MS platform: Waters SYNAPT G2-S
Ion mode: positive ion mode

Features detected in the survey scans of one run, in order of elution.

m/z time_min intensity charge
173.133 4.29 1.3e3 -
131.086 4.31 5.8e2 -
486.194 4.31 4.6e2 -
145.102 4.31 3.8e2 -
191.143 4.33 3.4e3 1
407.168 4.33 2.9e3 1
301.071 4.33 1.1e3 -
367.176 4.33 9.7e2 -
209.154 4.33 8.3e2 -
309.157 4.33 8.1e2 -
423.137 4.33 7.2e2 1
109.065 4.33 4.7e2 -
231.137 4.33 4.7e2 -
237.146 4.35 5.9e3 1
308.147 4.35 2.4e3 -
207.100 4.35 2.3e3 -
167.107 4.35 2.1e3 -
137.133 4.35 8.1e2 -
250.144 4.35 5.6e2 -
179.143 4.35 4.9e2 -
135.081 4.35 3.8e2 -
268.155 4.37 1.4e3 1
149.097 4.37 5.4e2 -
179.107 4.37 4.9e2 -
175.112 4.37 4.8e2 -
273.076 4.37 3.6e2 -
191.106 4.37 3.5e2 -
497.140 4.39 4.9e2 -
280.152 4.39 4.9e2 -
299.128 4.40 1.1e3 -
286.107 4.40 9.3e2 -
379.137 4.40 8.4e2 -
281.117 4.40 7.9e2 -
210.110 4.40 5.9e2 -
417.155 4.40 5.3e2 -
294.133 4.40 3.5e2 -
451.123 4.42 8.5e2 -
275.091 4.44 2.3e3 1
291.121 4.44 6.9e2 -
149.060 4.44 6.1e2 -
473.104 4.44 4.6e2 -
497.067 4.44 4.2e2 -
299.055 4.45 4.8e3 1
259.096 4.45 6.6e2 -
205.122 4.45 6.2e2 -
299.091 4.49 1.1e3 -
245.075 4.49 6.2e2 -
293.022 4.49 5.8e2 -
279.158 4.49 5.3e2 -
531.105 4.49 4.7e2 1
239.059 4.51 3.2e3 1
223.094 4.51 2.2e3 -
439.164 4.51 2.1e3 -
364.139 4.51 1.7e3 1
325.213 4.51 1.5e3 -
165.091 4.51 1.5e3 -
188.108 4.51 8.5e2 -
199.075 4.51 6.8e2 -
249.146 4.51 6.4e2 -
266.142 4.51 6.4e2 -
267.121 4.51 6.3e2 -
156.016 4.51 6.0e2 -
339.018 4.51 5.7e2 -
413.266 4.51 4.9e2 -
300.029 4.51 3.8e2 -
147.081 4.51 3.6e2 -
412.142 4.52 6.0e3 1
265.142 4.52 2.8e3 -
390.122 4.52 2.1e3 -
299.128 4.52 1.0e3 -
458.200 4.52 1.0e3 -
396.112 4.52 9.8e2 -
197.063 4.52 9.1e2 -
236.110 4.52 8.7e2 -
372.237 4.52 8.0e2 -
304.116 4.52 7.0e2 -
434.126 4.52 6.3e2 -
247.133 4.52 5.8e2 -
173.083 4.52 5.1e2 -
151.076 4.52 5.1e2 -
267.157 4.52 4.9e2 -
257.081 4.54 3.0e3 -
395.077 4.54 1.1e3 -
720.415 4.54 4.3e2 -
362.199 4.56 4.6e2 -
165.021 4.56 4.3e2 -
195.100 4.56 3.6e2 -
345.189 4.56 3.5e2 -
353.066 4.57 1.3e3 1
360.148 4.60 8.8e2 -
334.205 4.60 6.4e2 -
594.836 4.60 4.1e2 -
234.987 4.60 4.1e2 -
226.144 4.62 2.8e3 -
232.181 4.62 6.3e2 -
390.154 4.62 4.2e2 -
406.186 4.64 2.0e3 -
266.137 4.64 1.7e3 -
272.149 4.64 7.2e2 -
109.102 4.64 4.8e2 -
232.989 4.64 3.5e2 -
150.092 4.66 1.1e3 -
209.117 4.66 6.9e2 -
238.142 4.66 5.3e2 -
125.987 4.66 3.9e2 -
177.164 4.66 3.6e2 -
285.076 4.69 2.1e3 1
253.178 4.69 1.1e3 -
144.993 4.69 8.3e2 -
447.093 4.71 9.7e2 1
256.155 4.71 6.5e2 -
527.051 4.71 3.7e2 -
181.123 4.71 3.7e2 -
269.081 4.72 6.7e3 1
200.128 4.72 5.0e3 1
467.094 4.72 1.0e3 1
298.108 4.72 6.4e2 -
399.163 4.74 2.3e3 1
415.131 4.74 1.3e3 -
165.128 4.74 1.2e3 -
238.076 4.74 8.0e2 -
192.048 4.74 7.5e2 -
222.110 4.74 7.1e2 -
236.129 4.74 6.6e2 -
304.116 4.74 5.6e2 -
193.159 4.74 4.4e2 -
223.131 4.74 4.2e2 -
123.117 4.74 3.7e2 -
201.149 4.76 2.0e3 1
147.117 4.76 9.4e2 -
359.170 4.76 7.9e2 -
183.138 4.76 7.5e2 -
314.140 4.76 5.6e2 -
287.055 4.78 1.0e3 -
451.123 4.78 6.2e2 -
691.551 4.78 4.5e2 -
413.267 4.78 3.9e2 -
239.059 4.79 1.2e3 -
253.154 4.79 5.9e2 -
249.146 4.81 2.9e3 1
237.147 4.81 1.5e3 -
327.123 4.81 9.7e2 -
299.092 4.81 7.4e2 -
323.184 4.81 5.4e2 -
438.180 4.81 3.9e2 -
397.128 4.81 3.7e2 -
125.096 4.83 8.0e2 -
437.105 4.83 5.8e2 -
214.144 4.83 5.4e2 -
285.111 4.83 4.3e2 -
691.854 4.83 3.7e2 -
374.254 4.87 7.2e3 1
149.060 4.87 1.2e3 -
233.081 4.87 3.8e2 -
102.013 4.89 3.8e2 -
286.202 4.91 5.9e2 -
226.053 4.92 8.0e2 -
293.134 4.92 4.2e2 -
233.119 4.94 5.3e2 -
289.107 4.94 5.2e2 -
482.167 4.94 4.9e2 -
214.918 4.94 4.4e2 -
473.232 4.96 1.3e3 -
475.120 4.96 7.6e2 -
299.091 4.96 6.7e2 -
193.122 4.96 4.3e2 -
417.155 4.98 2.0e3 1
267.156 4.98 1.1e3 -
253.145 4.98 4.1e2 -
433.129 4.98 4.0e2 -
164.108 4.99 1.5e3 -
232.095 4.99 7.0e2 -
463.184 5.01 1.9e3 1
150.092 5.01 1.0e3 -
441.201 5.01 5.3e2 -
175.148 5.01 4.4e2 -
182.118 5.01 4.0e2 -
427.136 5.01 3.7e2 -
251.162 5.03 4.9e3 1
209.117 5.03 3.4e3 1
411.163 5.03 3.1e3 1
153.055 5.03 2.6e3 -
191.107 5.03 1.2e3 -
362.163 5.03 1.1e3 1
194.118 5.03 7.6e2 -
445.205 5.04 2.4e3 1
440.249 5.04 2.4e3 1
344.152 5.04 2.0e3 -
107.050 5.04 9.1e2 -
222.110 5.04 8.0e2 -
384.145 5.04 7.3e2 -
252.124 5.04 7.2e2 -
298.108 5.04 6.9e2 -
461.176 5.04 6.6e2 -
987.645 5.04 4.5e2 -
301.074 5.04 4.0e2 -
154.123 5.04 3.9e2 -
288.090 5.04 3.5e2 -
200.128 5.06 6.7e3 1
238.075 5.06 9.7e2 -
125.097 5.06 8.8e2 -
230.118 5.06 6.1e2 -
400.111 5.06 5.4e2 -
799.170 5.08 5.0e2 -
396.238 5.11 2.5e3 -
237.149 5.11 1.2e3 -
279.158 5.11 7.2e2 -
411.192 5.11 7.1e2 -
443.195 5.14 6.9e3 1
241.075 5.14 5.5e3 -
458.160 5.14 2.3e3 -
459.165 5.14 1.5e3 -
645.316 5.14 1.4e3 -
223.064 5.14 1.1e3 -
247.092 5.16 3.9e3 -
429.206 5.16 1.3e3 -
265.141 5.16 8.0e2 -
153.023 5.16 6.8e2 -
240.160 5.19 6.1e3 -
280.152 5.19 2.4e3 -
301.107 5.19 1.9e3 -
285.076 5.26 7.6e3 -
287.055 5.26 9.3e2 -
505.097 5.30 7.0e3 -
121.102 5.36 8.1e3 -
241.075 5.36 2.0e3 -
272.064 5.48 2.1e3 -
344.153 5.56 5.4e3 -
265.141 5.60 8.3e3 -
351.017 5.70 5.6e3 -
344.152 5.73 5.4e3 -
266.136 5.75 6.5e3 -
221.153 5.76 2.5e3 -
109.102 5.76 1.9e3 -
1103.722 5.83 8.2e3 -
1172.516 5.83 8.0e3 -
1172.582 5.83 7.3e3 -
1103.842 5.83 6.7e3 -
1042.404 5.83 6.5e3 -
1105.549 5.83 6.1e3 -
889.014 5.85 8.5e3 -
1103.605 5.85 8.3e3 -
982.752 5.85 7.9e3 -
1107.138 5.85 7.7e3 -
933.615 5.85 6.9e3 -
981.330 5.85 6.6e3 -
1176.329 5.85 6.2e3 -
1107.898 5.85 5.8e3 -
1042.460 5.85 5.8e3 1
1043.963 5.85 5.3e3 3
1046.628 5.85 5.3e3 -
1107.309 5.87 8.2e3 -
935.313 5.87 8.1e3 -
1047.515 5.87 8.0e3 -
1176.394 5.87 7.8e3 -
1176.455 5.87 7.3e3 -
1042.290 5.87 7.3e3 -
935.164 5.87 6.5e3 -
1176.203 5.87 6.1e3 -
1168.196 5.88 7.8e3 -
1108.253 5.88 6.8e3 -
1107.549 5.88 6.4e3 -
1037.793 5.88 6.4e3 -
1098.544 5.88 6.1e3 -
1042.070 5.88 5.6e3 -
1108.427 5.88 5.4e3 -
1041.846 5.88 4.9e3 -
1038.623 5.90 8.6e3 3
1109.194 5.90 8.3e3 -
1096.850 5.90 7.1e3 -
1176.641 5.90 6.8e3 2
1178.520 5.90 6.0e3 -
1047.682 5.90 6.0e3 -
1046.125 5.90 5.7e3 3
1108.487 5.90 5.3e3 -
1045.905 5.92 8.0e3 -
1181.144 5.92 6.8e3 -
1107.666 5.92 6.1e3 -
1106.431 5.92 5.5e3 -
1107.607 5.95 8.1e3 -
1170.640 6.15 3.7e3 -
1097.720 6.22 7.5e3 -
1097.662 6.22 6.2e3 -
1100.950 6.22 3.8e3 -
984.636 6.22 3.7e3 -
1050.681 6.22 2.5e3 -
1166.580 6.25 1.5e3 -
1170.887 6.28 6.5e3 -
351.213 6.28 2.5e3 -
982.061 6.28 1.6e3 -
982.222 6.30 6.9e3 -
1040.510 6.30 3.1e3 -
1169.004 6.32 1.3e3 -
1112.016 6.32 1.0e3 -
237.185 6.34 5.4e3 -
1100.724 6.35 7.9e3 -
1169.450 6.35 6.6e3 -
1100.598 6.35 5.7e3 -
1098.132 6.35 5.6e3 -
1101.063 6.35 4.5e3 -
1040.489 6.35 3.2e3 -
982.324 6.35 1.8e3 -
935.805 6.35 1.0e3 -
985.636 6.37 8.3e3 -
1165.956 6.37 6.5e3 -
985.429 6.37 5.2e3 -
982.390 6.37 4.9e3 -
1166.393 6.37 4.7e3 -
1097.483 6.37 2.6e3 -
1166.327 6.39 8.0e3 -
237.148 6.39 5.3e3 -
985.797 6.39 2.1e3 -
1040.793 6.40 7.1e3 -
1036.622 6.40 7.0e3 -
936.508 6.40 1.2e3 -
1040.070 6.42 5.9e3 -
462.266 6.42 4.4e3 -
1101.827 6.42 2.1e3 -
480.277 6.42 1.7e3 -
516.298 6.42 9.3e2 -
1039.678 6.44 7.8e3 -
1097.606 6.44 7.4e3 -
1101.598 6.46 8.3e3 -
1181.577 6.46 8.1e3 -
1112.196 6.46 6.7e3 -
1100.362 6.46 6.0e3 -
1097.777 6.46 4.4e3 -
982.117 6.46 2.0e3 -
1169.886 6.46 1.2e3 -
1166.450 6.48 2.4e3 -
1036.788 6.48 2.3e3 -
1039.566 6.48 2.1e3 -
1166.014 6.48 2.1e3 2
1181.898 6.48 1.9e3 -
986.010 6.48 1.7e3 -
936.460 6.48 1.4e3 -
1181.643 6.50 1.6e3 -
985.052 6.50 1.3e3 -
1040.016 6.52 7.7e3 3
1036.676 6.52 6.1e3 -
1039.956 6.52 5.8e3 -
1040.565 6.52 4.2e3 -
1097.658 6.52 2.6e3 -
1169.512 6.52 2.1e3 2
985.164 6.52 1.8e3 -
1169.320 6.52 1.6e3 2
985.902 6.52 1.2e3 -
1170.079 6.54 3.2e3 -
1100.601 6.54 2.0e3 -
1166.640 6.54 1.6e3 -
984.745 6.54 1.4e3 -
1039.738 6.54 1.1e3 -
1112.192 6.55 8.6e3 -
1101.249 6.55 7.2e3 -
1112.486 6.55 7.0e3 -
1100.477 6.55 5.2e3 -
1112.256 6.55 5.1e3 -
1100.953 6.55 5.0e3 1
1101.881 6.55 4.8e3 -
1101.124 6.55 2.6e3 -
1166.071 6.55 1.7e3 -
985.437 6.55 1.5e3 -
1050.738 6.55 1.2e3 -
1169.971 6.55 1.1e3 2
1040.124 6.57 2.2e3 -
1169.519 6.57 1.7e3 2
1170.133 6.59 2.8e3 -
1101.659 6.59 2.8e3 -
1181.767 6.59 2.0e3 -
1039.233 6.59 1.9e3 -
1097.424 6.59 1.6e3 -
1112.429 6.59 1.5e3 -
1170.060 6.59 1.4e3 -
982.065 6.59 1.1e3 -
936.508 6.60 1.4e3 -
1169.199 6.62 2.6e3 -
1101.762 6.62 2.1e3 -
1040.621 6.62 1.9e3 -
1166.080 6.62 1.8e3 -
1098.012 6.62 1.5e3 -
933.061 6.62 1.5e3 -
995.384 6.62 1.1e3 -
982.378 6.62 1.0e3 -
251.162 6.64 7.3e3 -
1036.508 6.64 1.5e3 -
1169.143 6.64 1.4e3 -
982.275 6.64 1.1e3 -
982.331 6.64 1.1e3 -
1112.253 6.66 7.4e3 -
1112.135 6.66 4.1e3 -
1101.304 6.66 2.8e3 -
1166.196 6.66 2.2e3 -
985.697 6.66 1.8e3 -
1050.629 6.66 1.7e3 -
1169.575 6.66 1.3e3 -
1165.963 6.66 1.3e3 -
1182.092 6.66 1.2e3 -
1037.242 6.66 9.6e2 -
984.696 6.67 1.2e3 -
995.441 6.67 1.1e3 -
